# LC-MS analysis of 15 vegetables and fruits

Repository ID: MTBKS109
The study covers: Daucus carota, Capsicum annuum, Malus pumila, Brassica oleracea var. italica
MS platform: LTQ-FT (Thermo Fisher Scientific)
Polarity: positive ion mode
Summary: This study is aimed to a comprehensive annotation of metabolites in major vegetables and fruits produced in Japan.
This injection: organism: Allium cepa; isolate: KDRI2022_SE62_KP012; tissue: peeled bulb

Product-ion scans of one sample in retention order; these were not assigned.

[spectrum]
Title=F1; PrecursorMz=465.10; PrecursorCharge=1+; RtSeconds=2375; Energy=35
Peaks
303.05=1000

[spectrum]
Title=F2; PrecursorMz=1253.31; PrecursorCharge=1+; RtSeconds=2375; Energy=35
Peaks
749.27=745
1235.53=1000

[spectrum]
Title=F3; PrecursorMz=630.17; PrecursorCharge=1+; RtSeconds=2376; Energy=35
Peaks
219.25=7
259.31=15
303.18=168
304.15=248
305.10=243
306.18=84
309.58=19
323.42=32
422.34=12
437.30=18
450.14=22
463.34=15
465.97=45
467.08=86
468.10=417
493.32=7
509.06=12
509.99=11
557.28=10
584.03=9
585.17=9
601.89=30
612.15=13
613.26=35
630.07=1000

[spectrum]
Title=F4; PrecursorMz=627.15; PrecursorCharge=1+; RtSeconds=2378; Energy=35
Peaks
303.06=488
304.07=323
305.18=291
347.25=10
464.39=26
465.02=81
466.09=312
467.18=1000
509.21=13
602.26=18
611.18=58

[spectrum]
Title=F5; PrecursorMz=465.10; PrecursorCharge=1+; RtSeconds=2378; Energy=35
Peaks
303.04=1000

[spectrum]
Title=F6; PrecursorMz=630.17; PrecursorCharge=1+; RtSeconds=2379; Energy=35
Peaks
242.27=37
258.09=27
303.13=66
304.20=252
305.12=94
306.12=28
309.65=37
323.51=27
329.24=25
331.37=13
339.32=30
348.04=29
379.24=29
404.65=24
418.42=23
455.40=16
466.32=312
467.25=118
468.11=302
501.08=10
508.28=11
510.28=10
540.18=24
544.29=41
564.01=45
574.36=14
597.71=29
610.66=41
612.13=90
630.13=1000

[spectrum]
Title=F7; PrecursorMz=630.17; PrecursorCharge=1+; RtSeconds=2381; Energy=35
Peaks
201.06=23
257.94=47
303.07=69
304.10=429
305.07=390
306.21=184
308.46=14
323.63=55
371.51=27
454.71=27
458.82=10
466.14=469
467.20=275
468.12=601
482.41=47
562.29=29
574.29=19
576.28=55
602.17=78
612.02=128
630.23=1000

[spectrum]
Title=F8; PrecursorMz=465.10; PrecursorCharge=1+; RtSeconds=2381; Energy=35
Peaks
303.10=497
304.07=1000

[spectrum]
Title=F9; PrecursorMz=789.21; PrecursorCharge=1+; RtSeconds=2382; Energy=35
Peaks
299.14=27
303.12=889
309.41=47
325.06=13
353.36=68
369.33=103
429.01=10
447.27=12
465.06=912
476.64=30
489.00=46
507.07=54
558.22=73
561.24=148
608.88=28
626.52=267
627.14=1000
628.04=74
665.18=69
698.46=19
713.00=27
716.97=12
729.39=184
743.80=42
770.64=103
771.29=81
772.58=27

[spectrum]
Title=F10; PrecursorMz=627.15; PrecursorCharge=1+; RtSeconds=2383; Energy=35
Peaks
303.06=560
465.06=1000

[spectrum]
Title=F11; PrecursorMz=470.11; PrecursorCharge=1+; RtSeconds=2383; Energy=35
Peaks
211.03=15
323.00=23
339.95=33
451.99=1000

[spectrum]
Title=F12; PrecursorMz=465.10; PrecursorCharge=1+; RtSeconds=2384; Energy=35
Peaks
303.05=470
304.05=1000

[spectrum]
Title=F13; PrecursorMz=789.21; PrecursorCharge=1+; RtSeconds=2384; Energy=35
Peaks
303.12=508
345.02=78
393.29=14
396.17=31
411.01=15
429.09=20
441.17=22
447.36=25
465.13=829
466.26=14
489.21=17
492.76=67
504.23=36
507.30=38
558.32=29
575.12=34
593.68=29
609.15=166
626.89=1000
632.62=11
662.48=28
714.74=22
734.22=95
749.42=73
750.88=104
758.91=66
760.04=57
771.19=46
772.23=83
789.13=18

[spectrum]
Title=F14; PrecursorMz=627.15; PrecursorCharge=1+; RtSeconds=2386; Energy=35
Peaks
303.08=546
465.07=1000

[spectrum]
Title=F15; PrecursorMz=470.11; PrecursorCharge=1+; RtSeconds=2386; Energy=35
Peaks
211.04=16
322.99=30
340.15=40
452.01=1000

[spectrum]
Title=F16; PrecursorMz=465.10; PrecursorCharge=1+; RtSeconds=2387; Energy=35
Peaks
303.05=447
304.06=1000

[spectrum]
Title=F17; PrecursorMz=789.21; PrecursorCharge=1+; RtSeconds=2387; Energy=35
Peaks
264.99=25
277.39=44
303.06=732
344.99=10
352.98=11
360.42=15
387.39=20
429.39=28
447.43=35
465.12=1000
498.88=25
507.22=120
573.16=56
578.37=30
590.95=86
608.88=29
627.05=807
641.08=48
694.55=70
727.49=33
745.33=38
759.01=359
762.07=28
770.74=46
771.48=39

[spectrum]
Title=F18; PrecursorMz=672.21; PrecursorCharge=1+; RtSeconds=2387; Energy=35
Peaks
248.09=141
303.00=80
310.13=84
311.10=166
330.29=77
349.72=77
411.38=63
456.44=133
465.29=187
477.99=112
509.26=385
510.01=1000
567.12=50
611.44=448
622.45=140
626.72=355

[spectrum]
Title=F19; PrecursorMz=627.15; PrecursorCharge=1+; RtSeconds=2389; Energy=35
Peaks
303.05=597
465.07=1000

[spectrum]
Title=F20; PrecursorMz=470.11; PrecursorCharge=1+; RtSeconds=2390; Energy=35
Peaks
210.93=22
322.94=20
340.11=41
452.01=1000

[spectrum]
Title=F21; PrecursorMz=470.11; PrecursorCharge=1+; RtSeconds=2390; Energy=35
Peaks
324.06=12
340.18=21
340.98=23
452.98=1000

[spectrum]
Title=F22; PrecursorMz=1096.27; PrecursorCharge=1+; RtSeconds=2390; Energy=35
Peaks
880.49=161
1023.02=1000

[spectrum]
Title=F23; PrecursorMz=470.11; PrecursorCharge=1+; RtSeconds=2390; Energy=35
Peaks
212.96=13
325.03=17
340.05=19
342.11=47
451.97=13
453.94=1000

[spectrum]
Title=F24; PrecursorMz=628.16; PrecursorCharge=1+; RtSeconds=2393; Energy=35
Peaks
303.04=763
304.14=52
345.14=24
447.05=40
465.03=1000
466.11=100
609.13=62
610.13=15

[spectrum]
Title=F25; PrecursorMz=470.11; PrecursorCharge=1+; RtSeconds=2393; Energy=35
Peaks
210.97=17
322.90=17
324.01=19
340.13=42
341.00=34
452.04=812
453.10=1000

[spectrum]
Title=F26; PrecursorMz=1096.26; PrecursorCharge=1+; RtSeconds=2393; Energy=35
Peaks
943.73=1000
1036.86=70
1047.41=117
1055.71=271

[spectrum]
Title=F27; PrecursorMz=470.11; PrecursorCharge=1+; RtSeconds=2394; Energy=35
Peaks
213.02=11
325.03=20
340.17=14
342.04=28
452.14=21
453.22=253
454.04=1000

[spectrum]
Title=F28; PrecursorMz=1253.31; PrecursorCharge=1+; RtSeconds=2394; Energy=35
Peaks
610.93=1000
733.34=313
757.63=413
948.58=234
1239.62=465

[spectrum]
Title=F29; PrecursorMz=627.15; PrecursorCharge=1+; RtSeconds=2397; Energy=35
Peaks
303.05=743
304.07=14
345.14=10
447.18=20
465.08=1000
466.09=29
609.04=17

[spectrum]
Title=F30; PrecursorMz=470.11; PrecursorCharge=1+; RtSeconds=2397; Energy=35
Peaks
211.02=19
211.99=11
324.09=14
340.10=17
341.12=55
452.26=227
453.04=1000

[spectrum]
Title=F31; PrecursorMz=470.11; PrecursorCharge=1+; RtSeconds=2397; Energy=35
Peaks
211.06=11
213.07=16
323.86=11
324.92=18
340.06=25
341.08=22
342.10=35
453.01=678
454.00=1000

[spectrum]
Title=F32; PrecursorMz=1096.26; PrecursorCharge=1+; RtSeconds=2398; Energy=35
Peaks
309.77=369
665.30=248
916.45=355
968.73=344
1004.34=443
1006.54=478
1023.10=996
1071.17=1000
1072.07=230
1078.51=185

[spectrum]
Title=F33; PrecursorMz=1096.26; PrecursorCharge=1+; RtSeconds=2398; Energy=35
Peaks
409.56=1000
1079.31=912
1096.54=538

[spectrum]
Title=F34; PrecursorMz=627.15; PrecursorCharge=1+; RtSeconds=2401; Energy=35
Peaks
303.07=688
304.12=20
345.06=13
447.09=21
465.05=1000
466.11=54
609.04=29

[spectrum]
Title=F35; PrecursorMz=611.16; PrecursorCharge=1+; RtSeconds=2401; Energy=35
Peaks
287.12=441
449.16=1000

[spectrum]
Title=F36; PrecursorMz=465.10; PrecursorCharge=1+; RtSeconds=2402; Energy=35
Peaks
303.04=1000

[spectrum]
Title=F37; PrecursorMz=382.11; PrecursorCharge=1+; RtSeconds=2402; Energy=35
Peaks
129.91=58
149.95=16
176.89=32
235.82=103
252.94=1000
307.01=96
364.14=16

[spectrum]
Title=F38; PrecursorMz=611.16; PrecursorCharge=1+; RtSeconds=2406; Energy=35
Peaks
287.07=322
288.10=303
383.97=11
432.16=45
449.06=257
450.16=1000
492.16=12
553.87=14
594.10=15

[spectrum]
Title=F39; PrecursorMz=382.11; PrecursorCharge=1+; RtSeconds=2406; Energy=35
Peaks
129.85=54
149.95=18
177.02=33
235.85=112
252.97=1000
306.99=105
364.04=23

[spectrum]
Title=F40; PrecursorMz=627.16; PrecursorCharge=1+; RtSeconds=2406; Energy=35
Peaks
303.01=232
304.07=268
305.09=365
435.95=13
448.99=20
465.20=312
466.15=428
467.09=1000
476.10=12
494.78=16
507.17=12
514.74=19
588.31=66
596.11=26
601.80=12
610.78=21
616.67=27
